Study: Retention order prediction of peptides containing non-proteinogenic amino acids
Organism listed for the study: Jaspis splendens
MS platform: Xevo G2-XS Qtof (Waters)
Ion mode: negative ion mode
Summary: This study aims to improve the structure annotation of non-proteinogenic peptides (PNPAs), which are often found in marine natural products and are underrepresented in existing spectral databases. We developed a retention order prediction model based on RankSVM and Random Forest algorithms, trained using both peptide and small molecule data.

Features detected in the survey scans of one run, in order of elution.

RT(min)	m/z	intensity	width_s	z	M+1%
14.78	127.869	2.6e2	1	-	-
14.78	145.927	6.4e2	2	-	-
14.78	101.944	3.6e2	1	-	-
14.79	146.936	5.6e2	1	-	-
14.79	125.877	2.4e2	1	-	-
14.80	145.934	3.7e2	1	-	-
14.80	235.925	4.9e2	2	-	-
14.80	146.942	4.4e2	1	-	-
14.81	102.948	5.2e2	1	-	-
14.81	197.806	2.5e2	1	-	-
14.81	197.812	5.2e2	2	-	-
14.81	116.929	4.4e2	0	-	-
14.81	235.925	5.0e2	1	-	-
14.81	101.942	2.4e2	1	-	-
14.82	125.872	3.0e2	3	-	-
14.83	235.928	4.2e2	1	-	-
14.83	352.853	2.7e2	1	-	-
14.83	101.938	2.7e2	1	-	-
14.83	91.005	5.4e2	0	-	-
14.84	102.951	3.6e2	3	-	-
14.84	116.927	3.0e2	2	-	-
14.84	263.868	2.8e2	0	-	-
14.84	125.870	2.5e2	1	-	-
14.84	195.809	2.4e2	1	-	-
14.85	101.942	3.2e2	1	-	-
14.86	197.812	3.1e2	1	-	-
14.86	116.930	3.1e2	1	-	-
14.86	195.810	2.9e2	1	-	-
14.86	307.862	3.9e2	0	-	-
14.87	101.939	3.9e2	3	-	-
14.87	235.924	3.9e2	1	1	18
14.87	125.874	2.7e2	0	-	-
14.88	127.868	2.7e2	1	-	-
14.88	235.937	2.4e2	1	-	-
14.88	352.855	3.1e2	2	-	-
14.89	145.929	6.2e2	1	-	-
14.89	195.806	3.2e2	1	-	-
14.90	116.936	2.4e2	1	-	-
14.90	235.927	5.0e2	1	-	-
14.90	146.936	5.4e2	1	-	-
14.90	145.928	4.4e2	1	-	-
14.91	235.922	3.9e2	1	-	-
14.91	197.803	2.5e2	1	-	-
14.91	195.809	3.9e2	0	-	-
14.92	207.931	3.6e2	1	-	-
14.92	145.932	5.7e2	1	-	-
14.92	116.930	2.9e2	1	-	-
14.92	199.804	2.7e2	1	-	-
14.92	125.874	2.5e2	1	-	-
14.92	263.863	2.5e2	1	-	-
14.93	91.005	4.0e2	1	-	-
14.93	145.934	3.9e2	1	-	-
14.93	125.871	3.8e2	1	-	-
14.93	195.810	2.6e2	2	-	-
14.94	197.808	3.4e2	1	-	-
14.94	190.927	2.9e2	1	-	-
14.94	235.921	3.1e2	2	-	-
14.94	101.942	2.7e2	1	-	-
14.95	102.948	5.7e2	2	-	-
14.95	146.937	4.6e2	1	-	-
14.95	197.804	3.7e2	1	-	-
14.96	235.929	3.6e2	1	-	-
14.96	137.006	2.4e2	1	-	-
14.96	160.847	2.4e2	1	-	-
14.96	146.944	2.8e2	1	-	-
14.97	116.928	3.5e2	1	-	-
14.97	307.852	2.5e2	1	-	-
14.97	125.872	2.8e2	2	-	-
14.97	207.835	2.5e2	1	-	-
14.97	197.810	3.3e2	2	-	-
14.97	101.942	2.7e2	0	-	-
14.98	145.935	4.2e2	1	-	-
14.98	145.926	3.0e2	1	-	-
14.98	235.926	5.9e2	1	-	-
14.99	146.941	6.1e2	1	-	-
